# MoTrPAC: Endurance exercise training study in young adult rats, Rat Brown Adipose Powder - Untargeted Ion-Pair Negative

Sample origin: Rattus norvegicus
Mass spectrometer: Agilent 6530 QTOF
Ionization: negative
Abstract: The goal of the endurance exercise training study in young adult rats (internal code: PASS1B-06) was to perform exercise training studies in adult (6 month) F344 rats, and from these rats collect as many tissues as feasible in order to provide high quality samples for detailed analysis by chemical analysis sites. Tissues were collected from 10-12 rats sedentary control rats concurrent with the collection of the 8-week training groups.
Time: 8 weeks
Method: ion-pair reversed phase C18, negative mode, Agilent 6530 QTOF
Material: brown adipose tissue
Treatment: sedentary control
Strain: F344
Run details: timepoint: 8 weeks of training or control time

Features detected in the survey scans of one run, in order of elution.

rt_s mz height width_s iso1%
861 1022.002 3.2e3 38 -
861 1088.005 3.2e3 39 -
861 1028.002 3.1e3 38 -
861 959.995 2.9e3 35 -
861 562.274 2.8e3 5 -
861 963.993 2.8e3 32 -
861 954.001 2.7e3 32 -
861 988.985 2.5e3 34 -
861 911.985 2.1e3 23 79
862 744.922 5.7e3 4 -
862 1066.003 3.5e3 40 -
862 1080.003 3.5e3 27 -
862 1058.003 3.4e3 38 -
862 1118.010 3.4e3 41 -
862 972.232 3.3e3 7 43
862 1134.006 3.2e3 30 -
862 989.997 3.1e3 34 90
862 1154.005 3.0e3 16 -
862 1026.003 2.9e3 35 -
862 951.997 2.7e3 39 -
862 973.998 2.6e3 42 -
862 468.265 2.6e3 31 -
862 498.275 2.5e3 15 -
862 927.992 2.2e3 39 74
862 1070.095 2.1e3 5 -
863 538.277 1.1e4 6 -
863 544.258 4.5e3 36 -
863 1052.001 3.9e3 38 69
863 1104.007 3.7e3 36 -
863 1074.006 3.5e3 39 -
863 1082.006 3.5e3 36 -
863 1078.002 3.5e3 22 -
863 1112.010 3.4e3 30 -
863 1090.005 3.3e3 42 -
863 269.202 3.3e3 6 -
863 1009.999 3.2e3 37 -
863 1122.008 3.2e3 38 -
863 1114.008 3.1e3 38 -
863 1042.001 3.1e3 35 -
863 1180.011 3.0e3 46 -
863 1026.993 2.8e3 37 -
863 730.205 2.7e3 7 -
863 969.998 2.6e3 44 -
863 933.996 2.6e3 40 68
863 975.997 2.5e3 37 -
863 815.177 2.4e3 6 -
863 859.974 2.3e3 7 52
863 900.153 2.3e3 6 -
863 645.230 2.3e3 5 -
864 389.293 7.1e3 35 30
864 560.258 6.7e3 8 36
864 605.032 4.9e3 4 -
864 307.146 4.4e3 4 -
864 472.308 4.4e3 7 -
864 520.059 4.3e3 4 -
864 435.085 3.8e3 4 -
864 690.009 3.6e3 4 -
864 1110.003 3.6e3 33 -
864 1056.005 3.4e3 42 -
864 1170.009 3.3e3 37 -
864 1068.005 3.3e3 26 -
864 977.984 3.2e3 10 -
864 1106.007 3.2e3 41 -
864 774.983 3.1e3 4 -
864 1108.010 3.1e3 38 -
864 1086.005 3.1e3 38 -
864 1064.991 3.1e3 28 -
864 958.001 3.1e3 26 -
864 1005.999 2.9e3 38 84
864 955.996 2.7e3 36 -
864 1018.005 2.7e3 37 -
864 475.286 2.6e3 5 -
864 922.000 2.3e3 36 -
864 773.431 2.1e3 4 -
865 309.142 7.6e3 11 21
865 440.143 6.1e3 5 30
865 280.148 5.1e3 38 -
865 567.294 4.4e3 5 51
865 1061.996 3.9e3 12 -
865 1126.006 3.9e3 35 -
865 1110.015 3.6e3 6 -
865 1001.998 3.5e3 34 -
865 1194.011 3.2e3 40 -
865 1060.001 3.2e3 33 -
865 1136.009 3.2e3 33 -
865 998.001 3.2e3 33 -
865 987.998 3.2e3 40 -
865 1076.006 3.1e3 26 -
865 1130.008 3.1e3 34 -
865 1044.003 3.1e3 26 -
865 995.987 2.9e3 35 -
865 397.123 2.9e3 4 -
865 143.986 2.8e3 49 -
865 993.996 2.5e3 37 -
865 940.998 2.2e3 6 -
866 1146.886 5.6e3 11 -
866 1102.007 3.4e3 42 -
866 1160.009 3.3e3 40 -
866 1034.002 3.2e3 40 -
866 1014.001 3.1e3 18 -
866 1154.013 3.1e3 40 -
866 981.993 3.0e3 39 -
866 1198.012 3.0e3 42 -
866 949.994 2.4e3 26 -
866 1163.006 2.3e3 15 -
866 945.994 2.3e3 26 -
867 948.240 4.4e3 7 46
867 566.291 4.1e3 5 -
867 1072.008 3.7e3 37 -
867 1116.008 3.7e3 35 -
867 1054.004 3.3e3 35 -
867 1050.005 3.3e3 40 -
867 1120.009 3.3e3 39 -
867 1096.008 3.2e3 36 -
867 1100.007 3.1e3 40 -
867 807.988 3.1e3 8 70
867 1166.007 3.1e3 41 -
867 1146.010 3.0e3 40 -
867 1186.013 2.9e3 39 -
867 648.312 2.8e3 4 -
867 1018.276 2.5e3 8 -
867 931.993 2.2e3 26 -
868 503.362 9.3e3 5 -
868 976.942 8.8e3 10 -
868 1061.916 7.4e3 10 -
868 787.221 7.2e3 7 38
868 872.195 6.8e3 7 40
868 520.268 6.5e3 6 -
868 702.247 6.4e3 7 40
868 617.272 5.8e3 7 63
868 379.142 5.0e3 8 -
868 595.290 4.4e3 7 56
868 1127.116 4.0e3 7 -
868 1128.007 3.6e3 40 -
868 1144.010 3.5e3 38 -
868 1030.002 3.3e3 39 69
868 1168.012 3.2e3 38 -
868 1142.010 2.9e3 19 -
868 937.993 2.6e3 30 -
868 402.281 2.5e3 35 -
868 929.995 2.2e3 37 -
869 957.169 5.5e3 7 43
869 1042.143 4.9e3 7 47
869 1098.004 3.4e3 38 -
869 1172.013 3.1e3 42 -
869 915.993 2.1e3 32 -
870 794.922 6.5e3 4 -
870 472.322 4.4e3 5 -
870 328.185 4.3e3 41 -
870 1064.005 3.3e3 45 -
870 1174.012 3.2e3 29 -
870 919.994 2.2e3 37 66
871 632.255 2.2e3 21 -
871 554.283 2.2e3 17 -
873 388.232 8.7e3 4 -
873 1044.296 5.7e3 8 42
873 291.186 3.8e3 4 -
873 977.989 2.3e3 7 -
874 498.325 7.7e3 6 30
874 501.301 6.9e3 5 27
874 295.217 6.4e3 6 -
874 756.224 6.1e3 5 -
874 671.251 5.0e3 4 -
874 496.293 4.7e3 25 -
874 489.348 4.4e3 16 46
874 841.199 4.1e3 4 29
874 494.316 3.9e3 11 -
874 1011.148 3.1e3 4 -
874 283.253 3.0e3 18 -
874 926.175 2.9e3 4 -
874 1181.092 2.6e3 4 -
874 1096.120 2.5e3 4 -
875 283.230 4.8e3 6 -
875 611.358 3.9e3 7 61
875 974.258 3.1e3 7 42
875 1138.003 2.5e3 15 -
875 810.570 2.4e3 22 51
876 529.317 9.1e3 5 -
876 683.236 5.0e3 5 -
876 768.211 3.4e3 4 -
876 592.308 2.5e3 5 -
876 1118.001 2.3e3 10 -
876 1076.972 2.2e3 7 -
877 588.298 4.0e3 6 -
877 1160.914 3.6e3 9 -
877 1134.016 2.2e3 12 -
878 505.331 9.8e3 5 -
878 227.194 9.0e3 7 -
878 905.982 8.4e3 7 29
878 518.256 7.5e3 6 -
878 494.279 4.2e3 8 -
878 737.035 3.5e3 5 41
878 688.207 3.4e3 5 -
878 141.011 3.3e3 51 -
878 527.311 3.3e3 8 -
878 297.234 2.3e3 6 -
879 808.570 8.3e3 18 61
880 900.236 1.1e4 10 46
880 905.992 8.2e3 7 30
880 745.452 5.4e3 6 -
880 363.180 4.1e3 5 -
880 471.255 2.2e3 12 -
880 411.084 2.2e3 7 -
881 985.211 7.9e3 8 -
881 557.416 7.6e3 7 38
881 1070.187 6.6e3 10 43
881 323.161 6.1e3 12 -
881 824.532 6.0e3 8 -
881 1155.166 4.5e3 9 47
881 611.366 3.9e3 7 -
881 1064.438 3.3e3 7 -
881 402.289 2.8e3 12 -
881 570.311 2.6e3 23 53
881 752.481 2.5e3 7 -
882 393.163 9.2e3 9 26
882 990.967 6.2e3 16 -
882 809.583 4.9e3 12 53
882 979.462 2.8e3 7 -
882 1020.310 2.6e3 8 -
883 494.325 3.4e3 12 -
883 283.258 2.5e3 9 -
884 526.306 4.6e3 6 -
884 1000.284 4.3e3 9 42
884 659.329 2.1e3 7 -
885 477.319 8.1e3 7 -
885 271.228 7.8e3 7 -
885 1075.990 3.6e3 7 -
886 874.204 9.9e3 7 -
886 271.222 8.9e3 7 -
886 959.179 7.2e3 7 -
886 389.301 5.7e3 12 -
886 1044.154 4.8e3 8 -
886 568.346 4.6e3 6 -
886 701.279 4.1e3 8 -
886 953.428 3.8e3 8 -
886 485.274 3.4e3 6 -
886 931.446 2.9e3 8 -
886 1038.404 2.8e3 7 -
887 568.271 1.0e4 10 -
887 522.303 9.3e3 7 -
887 496.311 5.8e3 21 -
887 826.787 4.4e3 9 -
887 894.946 4.1e3 8 -
887 911.763 3.8e3 10 -
887 382.130 2.5e3 16 -
887 996.741 2.3e3 13 -
887 1046.345 2.2e3 11 -
888 808.581 8.9e3 12 -
888 741.794 6.3e3 12 -
888 316.915 4.2e3 12 -
888 489.356 3.7e3 12 -
890 544.278 9.1e3 11 36
890 546.301 4.8e3 9 -
890 558.431 2.2e3 12 -
891 835.049 7.8e3 12 -
891 531.272 6.8e3 6 -
891 920.027 5.4e3 14 30
891 535.241 3.6e3 5 -
891 829.296 3.1e3 12 -
891 605.244 3.1e3 5 -
891 776.452 2.7e3 4 -
892 750.072 9.9e3 12 -
892 552.331 9.5e3 8 -
892 130.944 9.1e3 35 18
892 328.191 8.7e3 12 -
892 758.335 6.2e3 9 -
892 663.293 5.2e3 6 -
892 843.312 4.7e3 9 55
892 295.227 3.4e3 4 -
892 738.278 3.0e3 5 -
892 640.281 3.0e3 8 -
892 659.342 2.7e3 9 -
892 637.359 2.6e3 13 62
892 620.218 2.4e3 5 -
892 358.260 2.1e3 4 -
892 388.180 2.1e3 8 -
893 557.384 7.7e3 4 33
893 651.375 7.4e3 9 46
893 407.188 6.4e3 10 32
893 976.305 5.9e3 8 47
893 603.349 5.8e3 5 -
893 378.156 4.8e3 4 -
893 592.251 4.3e3 4 -
893 1005.006 4.1e3 14 -
893 818.499 3.0e3 4 52
893 540.321 2.5e3 6 -
893 415.353 2.4e3 6 -
893 852.584 2.2e3 9 52
894 844.516 1.1e4 6 48
894 297.244 7.5e3 6 -
894 673.357 7.0e3 9 47
894 503.334 7.0e3 6 -
894 561.256 5.7e3 6 29
894 929.494 5.0e3 6 50
894 829.525 4.9e3 6 57
894 225.186 3.7e3 8 -
894 646.232 3.6e3 4 -
894 802.470 3.5e3 6 -
894 921.231 3.4e3 6 -
894 335.190 2.7e3 6 -
895 588.312 1.0e4 6 31
895 531.347 9.5e3 6 31
895 751.275 7.4e3 6 -
895 673.289 3.6e3 6 -
895 1013.266 3.0e3 9 48
895 1014.473 2.9e3 4 -
895 1006.209 2.8e3 4 -
895 758.267 2.6e3 6 -
895 1098.243 2.6e3 8 50
895 759.338 2.4e3 8 -
895 751.075 2.2e3 12 -
896 303.233 6.0e3 6 -
896 367.216 5.5e3 5 -
896 694.234 4.4e3 10 -
896 928.290 4.0e3 9 -
896 435.211 3.6e3 5 -
896 467.310 2.6e3 11 -
896 872.453 2.3e3 9 -
898 811.515 8.8e3 5 -
898 609.256 7.5e3 6 29
898 972.371 6.9e3 5 37
898 892.519 5.9e3 5 -
898 833.497 4.9e3 5 -
898 714.296 4.9e3 8 -
898 850.470 4.5e3 5 -
898 205.083 3.5e3 6 -
898 944.944 2.9e3 6 -
898 1026.322 2.9e3 8 46
898 706.286 2.6e3 5 -
898 799.277 2.5e3 5 -
898 910.213 2.5e3 5 -
898 884.253 2.5e3 5 -
898 506.350 2.1e3 7 -
899 670.233 8.6e3 6 25
899 755.211 6.7e3 6 26
899 826.471 6.0e3 5 53
899 482.348 5.7e3 6 -
899 953.496 5.4e3 6 -
899 1091.648 5.0e3 4 73
899 485.324 4.2e3 6 -
899 1038.473 3.9e3 6 -
899 1002.321 3.4e3 8 61
899 740.255 3.3e3 6 -
899 161.093 3.2e3 7 -
899 825.233 3.2e3 5 -
899 411.243 3.2e3 7 -
899 848.453 3.1e3 7 -
900 526.293 9.6e3 7 -
900 945.231 8.8e3 5 32
900 1043.611 8.8e3 4 58
900 1148.652 8.5e3 4 63
900 687.324 6.6e3 5 31
900 1030.208 5.7e3 4 28
900 684.351 4.7e3 5 42
900 1128.589 4.2e3 4 -
900 840.188 3.9e3 4 38
900 1115.186 3.7e3 5 34
900 854.501 3.5e3 4 -
900 528.305 2.9e3 4 -
900 1114.627 2.9e3 5 -
900 925.166 2.7e3 6 -
901 655.422 9.3e3 5 54
901 656.267 9.3e3 5 32
901 741.249 3.9e3 6 33
901 213.186 2.2e3 4 -
902 948.371 1.1e4 6 71
902 557.363 7.9e3 5 42
902 646.234 7.5e3 6 24
902 543.306 7.0e3 6 -
902 1019.611 7.0e3 5 61
902 844.517 6.6e3 6 -
902 1052.336 6.3e3 9 46
902 731.211 4.7e3 6 35
902 540.331 4.6e3 5 -
902 620.357 4.1e3 4 -
902 1090.624 3.4e3 4 -
902 1104.588 3.3e3 4 70
902 816.189 3.1e3 7 29
902 546.284 2.4e3 12 -
902 970.353 2.1e3 5 -
903 995.610 1.0e4 4 55
903 663.324 1.0e4 5 43
903 660.350 9.1e3 6 34
903 1080.588 4.8e3 4 56
903 504.310 3.9e3 5 -
903 1097.678 3.1e3 4 -
903 1165.566 2.7e3 4 -
903 816.485 2.2e3 7 -
904 1006.208 9.7e3 7 36
904 1091.186 6.4e3 7 37
904 1176.163 5.1e3 6 36
904 349.206 4.3e3 5 -
904 830.501 3.8e3 6 50
904 271.228 3.7e3 5 -
904 915.479 2.7e3 4 -
905 509.289 1.1e4 5 -
905 522.301 7.5e3 6 35
905 858.531 7.0e3 5 61
905 544.283 5.0e3 39 -
905 943.510 3.1e3 5 -
